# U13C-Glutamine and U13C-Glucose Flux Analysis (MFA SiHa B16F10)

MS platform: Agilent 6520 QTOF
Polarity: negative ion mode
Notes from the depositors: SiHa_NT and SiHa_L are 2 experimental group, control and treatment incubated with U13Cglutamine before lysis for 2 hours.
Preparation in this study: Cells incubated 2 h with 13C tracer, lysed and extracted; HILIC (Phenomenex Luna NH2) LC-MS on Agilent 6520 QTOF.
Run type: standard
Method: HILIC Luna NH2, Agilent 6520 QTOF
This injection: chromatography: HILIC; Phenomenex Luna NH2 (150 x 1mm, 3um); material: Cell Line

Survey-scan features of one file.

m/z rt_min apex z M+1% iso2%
941.720 24.11 7.4e2 - - -
559.806 24.13 1.2e3 - - -
374.858 24.13 8.3e2 - - -
561.814 24.14 1.2e3 - - -
674.795 24.14 1.1e3 - - -
613.789 24.14 1.1e3 - - -
176.976 24.14 9.5e2 - - -
254.959 24.14 9.1e2 - - -
400.863 24.16 1.3e3 - - -
576.824 24.16 1.2e3 - - -
324.945 24.16 7.9e2 - - -
699.796 24.18 1.7e3 - - -
538.803 24.18 9.7e2 - - -
443.875 24.18 7.5e2 - - -
254.905 24.19 1.6e3 - - -
680.795 24.19 8.1e2 - - -
444.951 24.19 7.8e2 - - -
264.006 24.21 1.3e3 - - -
516.820 24.21 1.2e3 - - -
381.906 24.21 1.1e3 - - -
276.932 24.21 1.0e3 - - -
270.888 24.21 9.2e2 - - -
492.806 24.21 8.6e2 - - -
376.859 24.21 7.8e2 - - -
806.765 24.21 7.5e2 - - -
318.151 24.21 7.3e2 - - -
174.059 24.23 1.6e3 - - -
604.812 24.23 1.3e3 1 58 -
233.046 24.23 1.2e3 - - -
191.020 24.24 1.1e3 - - -
210.925 24.24 8.0e2 - - -
255.234 24.26 9.4e2 - - -
698.771 24.26 8.2e2 - - -
134.972 24.28 1.2e3 - - -
285.045 24.29 1.0e3 - - -
265.003 24.29 7.6e2 - - -
447.274 24.29 7.3e2 - - -
701.798 24.31 1.4e3 - - -
664.781 24.31 1.0e3 1 59 -
492.802 24.33 9.9e2 - - -
193.054 24.33 9.5e2 - - -
882.746 24.33 8.4e2 - - -
379.909 24.34 1.7e3 - - -
273.881 24.34 1.3e3 - - -
786.759 24.34 1.1e3 - - -
276.926 24.34 9.6e2 - - -
285.098 24.34 8.3e2 - - -
673.777 24.34 8.3e2 - - -
376.863 24.34 8.0e2 - - -
432.934 24.34 7.5e2 - - -
312.985 24.36 1.4e3 - - -
273.886 24.36 1.3e3 - - -
604.816 24.36 1.1e3 - - -
702.798 24.36 1.1e3 - - -
562.833 24.36 9.1e2 - - -
475.302 24.36 7.9e2 - - -
314.884 24.38 1.4e3 - - -
177.040 24.38 1.1e3 - - -
254.954 24.38 1.0e3 - - -
422.867 24.38 7.6e2 - - -
838.744 24.39 1.7e3 - - -
742.756 24.39 1.2e3 1 67 52
865.740 24.39 1.0e3 - - -
475.035 24.39 9.9e2 - - -
595.802 24.41 1.8e3 - - -
597.819 24.41 1.5e3 - - -
432.269 24.41 7.9e2 - - -
295.891 24.43 9.0e2 - - -
503.838 24.43 7.5e2 - - -
733.771 24.44 1.1e3 - - -
192.068 24.44 9.8e2 - - -
198.953 24.44 8.7e2 - - -
494.938 24.44 7.3e2 - - -
438.881 24.46 8.2e2 - - -
193.059 24.49 9.5e2 - - -
432.930 24.49 8.6e2 - - -
195.032 24.51 1.2e3 - - -
372.963 24.51 9.4e2 - - -
356.994 24.53 1.3e3 - - -
332.884 24.53 9.3e2 - - -
382.904 24.53 8.3e2 - - -
376.858 24.53 7.7e2 - - -
654.752 24.53 7.4e2 - - -
276.879 24.54 1.5e3 - - -
562.823 24.54 9.6e2 - - -
317.893 24.56 1.3e3 - - -
561.816 24.56 1.2e3 - - -
334.146 24.56 7.3e2 - - -
275.882 24.58 1.4e3 - - -
175.957 24.58 1.0e3 - - -
690.764 24.58 9.6e2 1 54 -
595.793 24.59 1.8e3 - - -
314.880 24.59 1.2e3 - - -
276.975 24.59 8.0e2 - - -
820.734 24.59 8.0e2 - - -
555.820 24.59 7.5e2 - - -
716.760 24.61 1.4e3 - - -
428.841 24.61 8.7e2 - - -
866.737 24.61 8.1e2 - - -
381.906 24.63 1.3e3 - - -
804.769 24.63 1.2e3 - - -
265.003 24.63 9.2e2 - - -
270.886 24.63 8.0e2 - - -
357.884 24.63 7.3e2 - - -
942.717 24.64 9.2e2 - - -
312.988 24.66 1.2e3 - - -
603.817 24.66 8.0e2 - - -
417.872 24.66 8.0e2 - - -
582.807 24.66 7.6e2 - - -
598.819 24.68 1.1e3 - - -
1030.010 24.68 7.5e2 - - -
659.785 24.68 7.3e2 - - -
595.804 24.69 1.8e3 - - -
581.814 24.69 1.7e3 - - -
543.849 24.69 7.8e2 - - -
382.902 24.71 7.9e2 - - -
174.057 24.73 1.7e3 - - -
319.888 24.73 1.4e3 - - -
866.740 24.73 7.9e2 - - -
641.783 24.73 7.6e2 - - -
943.714 24.73 7.3e2 - - -
340.896 24.74 1.1e3 - - -
192.911 24.76 1.0e3 - - -
350.909 24.76 1.0e3 - - -
698.767 24.76 9.8e2 - - -
422.862 24.76 9.4e2 - - -
196.993 24.76 8.8e2 - - -
120.037 24.76 7.5e2 - - -
516.798 24.78 1.6e3 - - -
184.986 24.78 8.4e2 - - -
447.273 24.78 8.3e2 - - -
233.044 24.79 1.3e3 - - -
192.908 24.79 1.2e3 - - -
516.847 24.79 1.2e3 - - -
276.930 24.81 1.0e3 - - -
443.876 24.81 7.8e2 - - -
595.795 24.83 1.8e3 - - -
264.007 24.83 1.5e3 - - -
168.965 24.83 1.3e3 - - -
727.797 24.83 7.9e2 - - -
623.827 24.84 9.3e2 - - -
372.969 24.84 7.6e2 - - -
812.749 24.86 1.0e3 - - -
324.947 24.86 9.4e2 - - -
318.151 24.86 9.2e2 - - -
438.884 24.86 8.3e2 - - -
492.806 24.88 1.0e3 - - -
374.853 24.88 9.2e2 - - -
550.768 24.89 1.4e3 - - -
150.935 24.89 1.2e3 - - -
863.741 24.89 1.0e3 - - -
208.938 24.89 9.2e2 - - -
210.924 24.89 8.0e2 - - -
276.881 24.91 1.5e3 - - -
193.055 24.91 1.0e3 - - -
562.829 24.91 9.3e2 - - -
168.970 24.91 8.8e2 - - -
273.884 24.93 1.6e3 - - -
306.075 24.93 1.2e3 - - -
294.987 24.93 8.5e2 - - -
733.777 24.93 8.1e2 - - -
330.905 24.93 7.7e2 - - -
175.956 24.94 9.4e2 - - -
882.747 24.94 7.8e2 - - -
285.047 24.96 1.4e3 - - -
210.918 24.98 9.3e2 - - -
444.951 24.98 7.4e2 - - -
350.909 24.99 9.8e2 - - -
654.751 24.99 8.4e2 - - -
312.985 25.01 1.7e3 - - -
698.758 25.03 1.2e3 - - -
544.850 25.03 1.1e3 - - -
543.851 25.03 7.6e2 - - -
253.018 25.04 1.5e3 - - -
356.994 25.04 1.4e3 - - -
735.769 25.04 1.3e3 1 63 -
1041.041 25.04 1.1e3 - - -
538.807 25.04 1.1e3 - - -
433.296 25.04 1.0e3 - - -
150.937 25.04 1.0e3 - - -
598.826 25.04 9.9e2 - - -
475.034 25.04 9.2e2 - - -
863.742 25.04 7.7e2 - - -
174.059 25.06 1.7e3 - - -
176.928 25.06 1.6e3 - - -
273.882 25.06 1.4e3 - - -
623.823 25.06 1.4e3 - - -
434.971 25.06 1.2e3 - - -
177.040 25.06 1.1e3 - - -
381.904 25.06 8.6e2 - - -
1030.010 25.06 7.7e2 - - -
350.109 25.06 7.7e2 - - -
605.815 25.06 7.4e2 - - -
362.897 25.08 9.0e2 - - -
498.850 25.08 8.7e2 - - -
376.859 25.11 8.4e2 - - -
717.763 25.11 7.5e2 - - -
813.747 25.13 7.9e2 - - -
777.777 25.14 7.6e2 - - -
196.996 25.14 7.6e2 - - -
350.912 25.16 1.1e3 - - -
265.004 25.16 9.6e2 - - -
882.738 25.16 8.3e2 - - -
733.763 25.18 1.1e3 - - -
195.906 25.19 1.7e3 - - -
428.835 25.19 1.0e3 - - -
865.735 25.19 7.8e2 - - -
839.744 25.21 1.1e3 - - -
544.846 25.21 1.1e3 - - -
285.096 25.21 9.6e2 - - -
196.993 25.21 8.9e2 - - -
168.965 25.23 1.1e3 - - -
332.888 25.23 9.6e2 - - -
330.998 25.24 8.0e2 - - -
312.986 25.26 1.4e3 - - -
340.897 25.26 1.3e3 - - -
254.957 25.26 1.1e3 - - -
659.788 25.26 9.2e2 - - -
362.900 25.26 8.3e2 - - -
374.851 25.26 8.2e2 - - -
291.105 25.26 7.6e2 - - -
432.935 25.28 7.5e2 - - -
983.001 25.29 1.7e3 - - -
400.859 25.29 1.3e3 - - -
432.262 25.29 7.4e2 - - -
521.848 25.31 1.1e3 - - -
423.271 25.31 7.3e2 - - -
319.889 25.33 1.4e3 - - -
314.882 25.33 1.2e3 - - -
698.766 25.34 8.7e2 - - -
208.072 25.36 9.1e2 - - -
324.949 25.36 7.9e2 - - -
350.907 25.38 1.0e3 - - -
562.818 25.38 8.8e2 - - -
416.268 25.38 7.3e2 - - -
264.008 25.39 1.3e3 - - -
631.795 25.39 9.9e2 - - -
434.969 25.39 8.8e2 - - -
691.975 25.39 8.5e2 - - -
263.101 25.39 7.5e2 - - -
157.124 25.41 9.0e2 - - -
673.769 25.41 7.8e2 - - -
444.953 25.41 7.4e2 - - -
561.814 25.43 1.2e3 - - -
191.021 25.43 8.3e2 - - -
543.849 25.43 8.1e2 - - -
555.815 25.43 7.9e2 - - -
611.788 25.43 7.5e2 - - -
376.856 25.43 7.4e2 3 51 -
285.094 25.44 9.8e2 - - -
654.760 25.44 7.3e2 - - -
492.807 25.48 1.2e3 - - -
320.887 25.48 1.0e3 - - -
708.781 25.48 9.4e2 - - -
330.997 25.48 8.7e2 - - -
273.885 25.49 1.3e3 - - -
514.946 25.49 1.3e3 - - -
392.856 25.49 7.6e2 - - -
264.006 25.51 1.3e3 - - -
598.816 25.51 1.0e3 - - -
422.864 25.51 9.0e2 - - -
438.883 25.51 7.4e2 - - -
516.818 25.53 1.4e3 - - -
521.851 25.53 1.2e3 - - -
96.970 25.53 1.1e3 - - -
276.927 25.53 9.9e2 - - -
210.925 25.53 8.4e2 - - -
460.827 25.53 7.3e2 - - -
674.792 25.54 1.2e3 - - -
593.781 25.54 1.1e3 - - -
400.866 25.54 1.0e3 - - -
350.908 25.54 9.7e2 - - -
673.778 25.54 9.1e2 - - -
416.271 25.56 1.0e3 - - -
432.930 25.56 9.2e2 - - -
432.833 25.58 1.7e3 1 27 -
233.042 25.58 1.3e3 - - -
492.803 25.58 1.1e3 - - -
555.815 25.58 9.0e2 - - -
120.037 25.58 8.4e2 - - -
210.919 25.58 7.8e2 - - -
777.774 25.58 7.4e2 - - -
345.015 25.58 7.3e2 - - -
312.986 25.59 1.5e3 - - -
459.830 25.59 1.5e3 - - -
314.879 25.59 1.4e3 - - -
285.098 25.61 1.2e3 - - -
175.958 25.61 8.2e2 - - -
736.770 25.63 1.1e3 - - -
254.953 25.63 9.2e2 - - -
559.814 25.64 1.0e3 - - -
648.810 25.64 8.9e2 - - -
202.054 25.64 7.9e2 - - -
208.935 25.66 1.2e3 - - -
373.866 25.66 7.6e2 - - -
443.871 25.66 7.4e2 - - -
392.851 25.66 7.4e2 - - -
812.748 25.68 1.1e3 - - -
176.974 25.68 9.8e2 - - -
192.909 25.69 1.0e3 - - -
265.006 25.69 8.3e2 - - -
597.821 25.71 1.5e3 - - -
762.770 25.71 1.2e3 - - -
254.959 25.71 1.1e3 - - -
192.070 25.71 1.1e3 - - -
295.890 25.71 1.0e3 - - -
252.924 25.71 7.4e2 - - -
273.884 25.73 1.4e3 - - -
866.738 25.73 7.3e2 - - -
168.965 25.74 1.4e3 - - -
276.923 25.74 1.1e3 - - -
516.850 25.74 9.9e2 - - -
438.884 25.74 7.8e2 - - -
372.961 25.76 1.1e3 - - -
276.975 25.76 8.6e2 - - -
382.904 25.76 8.2e2 - - -
176.929 25.78 1.7e3 - - -
138.938 25.78 1.6e3 - - -
733.770 25.78 1.1e3 - - -
276.927 25.78 1.1e3 - - -
538.805 25.78 1.0e3 - - -
330.999 25.78 7.7e2 - - -
400.862 25.79 1.5e3 - - -
516.796 25.79 1.5e3 - - -
332.883 25.79 1.1e3 - - -
561.807 25.79 9.5e2 - - -
235.921 25.79 7.9e2 - - -
562.833 25.79 7.8e2 - - -
699.789 25.81 1.2e3 - - -
812.745 25.81 1.1e3 - - -
192.067 25.81 1.1e3 - - -
715.761 25.81 8.7e2 - - -
735.769 25.83 1.4e3 - - -
521.848 25.83 1.2e3 - - -
654.751 25.83 8.5e2 - - -
350.907 25.83 8.3e2 - - -
324.949 25.83 7.9e2 - - -
559.809 25.84 1.2e3 - - -
285.048 25.86 1.3e3 - - -
275.105 25.86 1.2e3 - - -
192.071 25.86 1.2e3 - - -
295.889 25.88 1.1e3 - - -
285.098 25.88 1.0e3 - - -
664.780 25.88 7.5e2 - - -
428.836 25.89 8.3e2 - - -
330.995 25.89 8.2e2 - - -
702.800 25.91 8.7e2 - - -
628.748 25.91 7.9e2 - - -
997.014 25.91 7.6e2 - - -
362.897 25.93 9.4e2 - - -
176.977 25.94 9.1e2 - - -
354.955 25.98 1.7e3 - - -
255.234 25.98 9.0e2 - - -
691.974 25.98 8.0e2 - - -
317.892 25.99 1.6e3 - - -
319.887 25.99 1.4e3 - - -
614.785 25.99 1.3e3 - - -
684.788 26.01 1.1e3 - - -
433.290 26.01 1.0e3 - - -
210.917 26.01 8.8e2 - - -
882.743 26.01 8.2e2 - - -
672.754 26.03 1.4e3 - - -
177.040 26.03 1.3e3 - - -
273.887 26.03 1.1e3 - - -
320.887 26.03 9.9e2 - - -
717.760 26.03 8.5e2 - - -
702.791 26.03 7.5e2 1 50 -
690.764 26.04 1.1e3 1 44 -
196.995 26.04 9.8e2 - - -
270.884 26.04 9.6e2 - - -
376.858 26.04 9.4e2 - - -
743.752 26.04 8.3e2 - - -
812.741 26.04 8.1e2 - - -
120.038 26.06 8.7e2 - - -
561.814 26.08 1.2e3 - - -
777.760 26.08 8.5e2 - - -
291.099 26.08 8.2e2 - - -
208.933 26.08 7.3e2 - - -
551.817 26.09 1.7e3 - - -
318.147 26.09 8.7e2 - - -
157.123 26.09 8.4e2 - - -
598.821 26.11 1.1e3 1 54 -
837.745 26.11 1.1e3 - - -
812.749 26.11 1.0e3 1 65 -
141.018 26.11 7.3e2 - - -
314.882 26.13 1.4e3 - - -
264.007 26.13 1.2e3 - - -
521.844 26.13 1.2e3 - - -
708.775 26.13 1.2e3 - - -
254.957 26.13 1.0e3 - - -
192.909 26.13 9.9e2 - - -
168.968 26.13 9.5e2 - - -
555.822 26.13 7.9e2 - - -
416.273 26.13 7.8e2 - - -
562.819 26.13 7.5e2 - - -
195.032 26.14 1.2e3 - - -
175.956 26.14 8.9e2 - - -
374.861 26.14 8.1e2 - - -
613.786 26.16 1.4e3 - - -
233.050 26.16 1.3e3 - - -
